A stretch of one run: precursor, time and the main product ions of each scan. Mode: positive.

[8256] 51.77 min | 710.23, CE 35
[370.16, 100] | [340.05, 51] | [341.05, 48] | [371.06, 45] | [368.91, 45] | [342.19, 33] | [339.02, 33] | [372.20, 29] | [208.08, 25] | [351.13, 17] | [322.80, 16] | [207.04, 15] | [612.47, 12] | [692.03, 12] | [639.88, 11] | [691.29, 8] | [353.17, 8] | [674.09, 7] | [650.30, 6] | [588.32, 6] | [545.91, 5] | [564.51, 5]

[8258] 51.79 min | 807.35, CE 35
[775.25, 100] | [613.20, 37] | [645.15, 26] | [684.28, 8] | [652.26, 6]

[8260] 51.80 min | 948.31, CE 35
[880.06, 100] | [931.08, 62] | [838.09, 58] | [469.32, 43] | [842.70, 37] | [754.07, 22] | [475.37, 10]

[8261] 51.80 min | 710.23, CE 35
[371.03, 100] | [370.11, 70] | [369.01, 47] | [340.11, 43] | [207.06, 43] | [339.20, 33] | [341.05, 31] | [372.11, 25] | [342.23, 20] | [352.23, 18] | [692.72, 10] | [691.94, 10] | [579.26, 9] | [351.07, 8] | [207.96, 7] | [248.16, 7] | [250.97, 6] | [210.19, 5] | [655.90, 5] | [208.95, 5] | [353.01, 5] | [400.60, 5]

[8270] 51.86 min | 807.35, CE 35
[775.26, 100] | [613.27, 36] | [645.15, 21] | [684.18, 9] | [652.26, 6]

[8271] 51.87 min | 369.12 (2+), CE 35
[206.98, 100] | [351.04, 52] | [291.04, 4]

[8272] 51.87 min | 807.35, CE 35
[776.29, 100] | [775.36, 74] | [614.23, 39] | [613.22, 30] | [646.28, 20] | [645.19, 20] | [684.18, 8] | [685.19, 7]

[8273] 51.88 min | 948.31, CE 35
[914.35, 100] | [918.44, 61] | [798.43, 40] | [802.56, 32] | [755.58, 30] | [751.92, 27] | [532.66, 23] | [760.97, 19]

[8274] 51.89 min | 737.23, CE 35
[370.09, 100] | [368.99, 70] | [371.07, 64] | [721.27, 15] | [352.16, 14] | [351.06, 13] | [702.63, 12] | [353.12, 11] | [208.14, 10] | [206.97, 9] | [719.99, 8] | [721.90, 5] | [503.52, 4] | [549.37, 4]

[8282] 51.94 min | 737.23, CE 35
[369.05, 100] | [206.97, 15] | [351.00, 14]

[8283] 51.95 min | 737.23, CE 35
[369.07, 100] | [370.13, 27] | [206.99, 16] | [351.10, 13]

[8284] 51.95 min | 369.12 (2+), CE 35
[207.01, 100] | [350.99, 61]

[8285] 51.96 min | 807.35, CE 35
[775.21, 100] | [613.27, 35] | [645.24, 23] | [684.22, 11] | [652.28, 5]

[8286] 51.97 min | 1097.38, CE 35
[935.35, 100] | [1067.10, 80] | [973.37, 51] | [986.66, 44] | [1065.97, 44] | [513.55, 41] | [795.27, 39] | [666.47, 22] | [996.98, 21] | [512.14, 20] | [749.68, 16]

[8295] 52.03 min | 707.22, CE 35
[369.07, 100] | [339.01, 66] | [207.00, 29] | [351.01, 12] | [321.07, 9]

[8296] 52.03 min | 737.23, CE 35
[369.08, 100] | [207.08, 16] | [351.06, 13]

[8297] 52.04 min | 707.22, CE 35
[369.05, 100] | [339.05, 89] | [370.07, 62] | [207.07, 37] | [340.10, 26] | [351.11, 19] | [208.21, 16] | [690.14, 9] | [321.11, 8] | [546.00, 6] | [352.15, 6] | [672.42, 5] | [291.02, 5] | [233.11, 5] | [286.91, 4] | [322.04, 4]

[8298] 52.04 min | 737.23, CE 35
[369.03, 100] | [370.11, 60] | [207.12, 12] | [351.02, 10] | [352.11, 6] | [208.09, 5]

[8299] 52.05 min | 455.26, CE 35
[437.13, 100] | [293.10, 85] | [275.32, 71] | [395.41, 29] | [446.23, 22] | [419.27, 20] | [312.43, 19] | [302.69, 18] | [384.25, 17] | [437.73, 14] | [207.22, 14] | [237.12, 12] | [401.03, 11] | [412.19, 10] | [427.10, 9] | [257.04, 9] | [241.23, 8] | [381.25, 8] | [420.46, 8] | [409.29, 8] | [355.37, 8] | [183.98, 7]

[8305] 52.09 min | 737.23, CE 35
[369.04, 100] | [207.03, 15] | [351.05, 13]

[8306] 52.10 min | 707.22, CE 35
[369.01, 100] | [339.05, 62] | [207.07, 43] | [351.03, 14] | [688.91, 11] | [321.05, 10] | [291.08, 4]

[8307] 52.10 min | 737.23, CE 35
[369.00, 100] | [369.97, 41] | [207.01, 12] | [351.11, 9] | [207.99, 6]

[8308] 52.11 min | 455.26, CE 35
[437.15, 100] | [293.15, 81] | [275.24, 25] | [445.75, 17] | [438.24, 17] | [413.99, 16] | [148.76, 16] | [267.07, 16] | [307.36, 14] | [329.25, 14] | [338.96, 13] | [427.70, 12] | [296.92, 12] | [207.06, 10] | [419.01, 10] | [395.30, 10] | [337.46, 8] | [227.05, 7] | [394.42, 7] | [159.10, 7] | [443.82, 6] | [349.46, 6]

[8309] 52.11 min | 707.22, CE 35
[369.14, 100] | [370.11, 76] | [339.08, 72] | [340.14, 42] | [207.00, 31] | [351.22, 22] | [689.80, 22] | [321.12, 15] | [208.07, 12] | [309.17, 11] | [628.18, 11] | [461.15, 9] | [352.08, 9] | [322.14, 8] | [512.44, 6] | [667.00, 5] | [619.48, 5] | [640.16, 5] | [598.82, 5] | [483.41, 4] | [408.73, 4] | [365.57, 4]

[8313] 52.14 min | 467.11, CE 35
[219.06, 100] | [261.06, 71] | [431.07, 29] | [303.04, 27] | [449.11, 26] | [423.14, 18] | [186.11, 13] | [381.18, 11] | [212.88, 7] | [448.51, 7] | [179.04, 6] | [227.05, 6] | [405.15, 5]

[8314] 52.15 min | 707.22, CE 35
[369.04, 100] | [339.11, 68] | [206.98, 27] | [351.03, 20] | [321.11, 6] | [688.92, 4]

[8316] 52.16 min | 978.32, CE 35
[736.81, 100] | [958.38, 27] | [449.05, 20] | [946.37, 20] | [351.31, 19] | [959.57, 18] | [438.97, 16] | [929.72, 15] | [369.12, 11] | [920.32, 11] | [643.09, 10] | [495.22, 10] | [663.08, 9] | [796.71, 7] | [934.68, 6] | [894.47, 6] | [779.21, 5] | [960.56, 5]

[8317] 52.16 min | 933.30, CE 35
[366.93, 100] | [885.31, 98] | [547.14, 73] | [565.17, 66] | [699.39, 61] | [401.27, 61] | [367.53, 47] | [385.22, 44] | [517.25, 40] | [368.94, 39] | [914.87, 38] | [323.26, 36] | [735.12, 33] | [840.41, 31] | [297.06, 30] | [528.97, 30] | [703.04, 30] | [909.07, 28] | [350.96, 27] | [313.05, 26] | [513.12, 23] | [889.61, 18]

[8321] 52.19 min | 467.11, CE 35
[218.96, 100] | [261.02, 73] | [449.01, 35] | [430.99, 33] | [303.14, 31] | [185.99, 16] | [423.17, 13] | [381.21, 12] | [212.96, 9] | [178.92, 6] | [226.97, 4] | [170.93, 4]

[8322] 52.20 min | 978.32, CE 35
[924.46, 100] | [736.63, 92] | [369.25, 66] | [958.60, 53] | [416.16, 38] | [862.08, 38] | [323.06, 38] | [633.74, 36] | [451.48, 35] | [718.47, 33] | [916.39, 26] | [443.17, 26] | [887.83, 23] | [480.16, 23] | [961.19, 20] | [815.83, 12]

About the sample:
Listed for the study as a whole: Daucus carota, Capsicum annuum, Malus pumila, Brassica oleracea var. italica
MS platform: LTQ-FT (Thermo Fisher Scientific)
Sample: isolate: KDRI2022_SE62_KP005; tissue: shoot; organism: Brassica rapa var. pekinensis
Project: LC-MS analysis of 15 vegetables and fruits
